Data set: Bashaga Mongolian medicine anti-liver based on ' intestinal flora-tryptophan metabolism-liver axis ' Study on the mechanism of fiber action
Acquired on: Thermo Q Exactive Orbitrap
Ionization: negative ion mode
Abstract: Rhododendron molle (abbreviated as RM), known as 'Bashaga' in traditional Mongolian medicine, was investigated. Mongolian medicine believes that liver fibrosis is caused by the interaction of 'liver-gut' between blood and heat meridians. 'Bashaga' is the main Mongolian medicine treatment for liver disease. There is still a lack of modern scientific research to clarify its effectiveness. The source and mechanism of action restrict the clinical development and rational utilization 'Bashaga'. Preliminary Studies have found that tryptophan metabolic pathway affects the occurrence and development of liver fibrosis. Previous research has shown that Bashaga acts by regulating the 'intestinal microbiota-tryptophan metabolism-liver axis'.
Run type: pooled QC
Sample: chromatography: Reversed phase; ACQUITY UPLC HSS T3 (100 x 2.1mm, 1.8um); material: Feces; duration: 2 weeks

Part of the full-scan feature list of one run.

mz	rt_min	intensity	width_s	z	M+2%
451.2002	3.61	1.3e5	27	-	-
289.1114	3.61	1.3e5	15	-	-
325.1657	3.61	1.2e5	13	-	-
435.2389	3.61	1.2e5	13	-	-
573.2729	3.61	1.2e5	13	-	-
603.3203	3.61	1.2e5	13	-	-
153.0911	3.61	1.1e5	11	-	-
321.1374	3.61	1.1e5	17	-	-
371.2073	3.61	1.1e5	11	-	-
415.2335	3.61	1.1e5	17	-	-
493.3006	3.65	5.3e5	9	-	-
381.2283	3.65	5.3e5	11	-	-
419.1352	3.65	5.3e5	13	-	-
514.2840	3.65	5.2e5	6	-	-
385.2232	3.65	5.1e5	19	1	-
513.3433	3.65	4.9e5	19	-	-
341.1968	3.65	4.8e5	28	1	-
375.2753	3.65	4.7e5	24	-	-
299.1863	3.65	4.6e5	19	-	-
409.2231	3.65	4.4e5	15	1	-
279.1236	3.65	4.2e5	13	-	-
269.1394	3.65	4.0e5	25	-	-
500.2979	3.65	3.4e5	11	-	-
489.2703	3.65	3.3e5	13	-	-
509.3118	3.65	3.2e5	34	-	-
343.1765	3.65	3.2e5	15	-	-
408.2239	3.65	3.0e5	11	-	-
445.3284	3.65	3.0e5	6	-	-
539.3224	3.65	3.0e5	19	-	-
134.8638	3.65	2.9e5	41	-	-
269.1758	3.65	2.8e5	11	-	-
373.1868	3.65	2.8e5	21	-	-
601.2293	3.65	2.7e5	9	-	-
395.2077	3.65	2.5e5	17	-	-
425.3022	3.65	2.5e5	9	-	-
537.3073	3.65	2.4e5	15	-	-
452.2502	3.65	2.3e5	15	-	-
355.1761	3.65	2.3e5	36	-	-
523.3274	3.65	2.2e5	15	-	-
425.1849	3.65	2.2e5	34	-	-
483.2062	3.65	2.2e5	17	-	-
253.1443	3.65	2.1e5	11	-	-
413.2548	3.65	1.9e5	17	-	-
507.2963	3.65	1.9e5	21	-	-
569.3331	3.65	1.8e5	19	-	-
567.3531	3.65	1.8e5	23	-	-
413.1637	3.65	1.7e5	19	-	-
438.2705	3.65	1.7e5	24	-	-
273.0980	3.65	1.7e5	9	-	-
450.2347	3.65	1.6e5	21	-	-
521.3117	3.65	1.6e5	13	-	-
499.3282	3.65	1.6e5	9	-	-
496.2998	3.65	1.5e5	13	-	-
341.1603	3.65	1.5e5	21	-	-
555.3528	3.65	1.5e5	17	-	-
399.2023	3.65	1.5e5	34	-	-
455.1745	3.65	1.3e5	11	-	-
313.2020	3.65	1.3e5	11	-	-
387.2027	3.65	1.2e5	9	-	-
585.3092	3.65	1.2e5	9	-	-
413.2175	3.65	9.6e4	9	-	-
417.2280	3.65	9.5e4	11	-	-
505.2808	3.65	9.2e4	11	-	-
235.0643	3.68	4.9e5	11	-	-
479.3013	3.68	4.1e5	32	-	-
503.3014	3.68	3.0e5	19	-	-
431.2292	3.68	2.5e5	9	-	-
430.2268	3.68	2.5e5	19	-	-
482.2606	3.68	2.4e5	9	-	-
445.2264	3.68	2.3e5	11	-	-
325.2019	3.68	2.0e5	36	-	-
257.1758	3.68	1.8e5	13	-	-
136.8620	3.68	1.4e5	34	-	-
197.1177	3.68	1.2e5	9	-	-
515.3121	3.72	3.2e5	9	-	-
355.1221	3.72	2.9e5	11	-	-
343.1198	3.72	2.4e5	24	-	-
581.1664	3.72	2.2e5	13	-	-
277.1082	3.72	1.2e5	19	-	-
341.1031	3.76	4.2e5	11	-	-
155.1068	3.76	3.6e5	9	-	-
584.1850	3.76	2.2e5	13	-	-
537.3431	3.76	2.2e5	19	-	-
633.2930	3.76	1.5e5	15	1	-
176.0344	3.76	1.1e5	11	-	-
301.2018	3.79	5.3e5	26	1	-
456.2714	3.79	5.0e5	6	-	-
227.0920	3.79	4.4e5	9	-	-
349.0846	3.79	4.3e5	9	-	-
375.2648	3.79	3.1e5	9	-	-
443.3124	3.79	2.8e5	9	-	-
377.1240	3.79	2.7e5	9	-	-
145.0859	3.79	2.5e5	9	-	-
344.1501	3.79	2.0e5	11	-	-
407.3005	3.79	1.4e5	15	-	-
484.2544	3.79	1.0e5	9	-	-
549.3065	3.79	1.0e5	19	-	-
111.0187	3.79	7.3e4	11	-	-
351.0843	3.83	2.0e5	11	-	-
363.2386	3.83	2.0e5	11	-	-
309.1348	3.83	1.7e5	34	-	-
323.1246	3.83	6.9e4	11	-	-
371.1528	3.83	6.3e4	9	-	-
376.2787	3.83	6.2e4	15	-	-
377.2809	3.86	4.4e5	8	-	-
427.3175	3.86	4.3e5	8	-	-
257.0817	3.86	3.8e5	6	-	-
673.2910	3.86	3.0e5	9	-	-
283.0610	3.86	2.9e5	6	-	-
401.2540	3.86	2.9e5	11	-	-
353.2333	3.86	2.6e5	24	-	-
255.1600	3.86	2.3e5	26	-	-
413.2566	3.86	2.1e5	11	-	-
295.1548	3.86	2.1e5	13	-	-
139.1116	3.86	2.1e5	9	-	-
607.3132	3.86	2.0e5	11	-	-
316.1348	3.86	1.7e5	19	2	-
379.2490	3.86	1.6e5	15	-	-
238.1082	3.86	1.2e5	17	-	-
558.3099	3.86	6.8e4	13	-	-
236.0720	3.86	5.8e4	21	-	-
365.2331	3.90	5.2e5	19	1	-
405.1560	3.90	5.0e5	11	1	-
269.1757	3.90	3.3e5	13	-	-
239.0921	3.90	1.9e5	13	-	-
877.3653	3.90	1.8e5	9	1	-
585.2346	3.90	1.4e5	15	-	-
499.3275	3.90	9.7e4	24	-	-
407.2438	3.90	8.2e4	19	-	-
480.2446	3.90	7.4e4	13	-	-
394.2314	3.90	6.1e4	24	-	-
245.0852	3.90	5.4e4	8	-	-
128.0090	3.93	2.2e5	32	-	-
213.1125	3.93	1.7e5	15	-	-
112.9843	3.93	1.5e5	32	-	-
215.8798	3.93	8.0e4	35	-	-
303.1715	3.93	7.5e4	9	-	-
336.8586	3.97	3.6e5	19	-	-
399.1843	3.97	1.4e5	15	-	-
629.2597	3.97	1.1e5	9	-	-
345.1707	3.97	7.4e4	9	-	-
519.3163	3.97	5.4e4	15	-	-
496.2736	4.01	4.6e5	11	1	-
535.3276	4.01	4.3e5	11	1	-
419.2438	4.01	3.5e5	13	-	-
611.3443	4.01	3.2e5	13	1	-
486.2707	4.01	2.8e5	9	1	-
490.3256	4.01	2.6e5	19	-	-
393.2281	4.01	2.5e5	41	-	-
491.2630	4.01	2.5e5	9	-	-
449.2542	4.01	2.5e5	11	1	-
403.2489	4.01	2.4e5	24	-	-
433.2589	4.01	2.4e5	15	-	-
435.2749	4.01	2.3e5	11	-	-
477.2856	4.01	2.1e5	36	1	-
613.2291	4.01	2.1e5	9	-	-
583.2187	4.01	1.9e5	11	-	-
466.2658	4.01	1.7e5	9	-	-
551.3588	4.01	1.7e5	24	-	-
525.3431	4.01	1.6e5	19	-	-
379.1769	4.01	1.4e5	9	-	-
449.2904	4.01	1.3e5	13	-	-
465.2496	4.01	1.2e5	17	-	-
399.1478	4.01	1.1e5	17	-	-
539.2677	4.01	9.9e4	15	-	-
401.2331	4.01	9.7e4	13	-	-
543.2627	4.01	8.8e4	17	-	-
615.2343	4.01	8.7e4	9	-	-
539.3587	4.01	8.6e4	30	-	-
393.2647	4.01	8.5e4	17	-	-
421.2257	4.01	8.2e4	11	-	-
309.1708	4.01	7.5e4	28	-	-
538.3466	4.01	7.2e4	17	-	-
360.1453	4.01	6.3e4	9	-	-
601.3048	4.01	6.2e4	13	-	-
441.2968	4.01	5.6e4	11	-	-
565.2468	4.01	5.5e4	11	-	-
541.2838	4.01	5.2e4	24	-	-
365.1628	4.01	4.3e4	15	-	-
373.2595	4.04	4.8e5	21	1	-
347.1511	4.04	2.4e5	15	-	-
467.2316	4.04	2.1e5	9	-	-
273.0767	4.04	1.5e5	11	-	-
311.1863	4.04	8.7e4	28	-	-
524.3307	4.04	6.5e4	19	-	-
434.2392	4.04	6.1e4	11	-	-
569.3696	4.04	6.1e4	22	-	-
397.2596	4.04	5.8e4	28	-	-
479.2654	4.04	5.0e4	26	-	-
494.3205	4.04	5.0e4	11	-	-
417.2493	4.04	4.9e4	26	-	-
453.2505	4.04	4.8e4	19	-	-
557.2771	4.04	4.2e4	13	-	-
191.8542	4.08	2.8e5	26	-	-
293.1394	4.08	2.3e5	11	-	-
149.9934	4.08	1.6e5	19	-	-
568.3018	4.08	1.6e5	9	-	-
185.8647	4.08	1.4e5	41	-	-
429.1943	4.08	1.3e5	15	-	-
501.2847	4.08	1.2e5	13	-	-
